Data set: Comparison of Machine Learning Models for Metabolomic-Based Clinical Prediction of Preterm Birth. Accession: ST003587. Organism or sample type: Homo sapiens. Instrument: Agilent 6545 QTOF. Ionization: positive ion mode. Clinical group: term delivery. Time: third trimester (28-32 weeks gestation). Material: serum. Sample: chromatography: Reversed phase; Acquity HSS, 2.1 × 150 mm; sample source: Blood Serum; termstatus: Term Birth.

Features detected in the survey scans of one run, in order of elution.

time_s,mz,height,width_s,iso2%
338,477.265,4.7e2,3,-
338,155.107,4.5e2,8,-
338,611.359,4.3e2,6,-
338,275.079,1.8e3,3,-
338,213.110,1.5e3,4,-
338,292.070,1.0e3,4,-
338,210.102,9.6e2,3,-
338,191.127,5.3e2,3,-
338,140.068,4.0e2,6,-
338,71.086,3.8e2,2,-
338,131.001,1.7e3,3,-
338,217.081,9.9e2,6,-
338,99.080,7.6e2,3,-
338,136.056,4.2e2,2,-
339,337.124,6.2e2,5,-
339,86.517,3.8e2,3,-
339,339.139,5.1e2,11,-
339,167.117,5.1e2,4,-
339,105.033,5.0e2,4,-
339,303.119,4.8e2,3,-
339,162.091,4.0e2,3,-
339,184.074,3.8e2,3,-
340,265.140,1.2e3,6,-
340,186.221,1.1e3,4,-
340,307.150,1.0e3,6,-
340,291.119,5.9e2,11,-
340,208.130,1.8e3,9,-
340,275.101,1.5e3,3,-
340,234.112,1.5e3,3,-
340,122.096,6.7e2,6,-
340,188.107,4.2e2,2,-
340,191.031,4.0e2,2,-
341,253.104,1.8e3,3,-
341,273.120,5.5e2,3,-
341,493.297,2.6e3,8,-
341,177.088,1.1e3,7,-
342,205.083,1.6e3,9,-
342,325.160,4.7e2,10,-
342,250.112,4.6e2,11,-
343,205.132,6.1e2,6,-
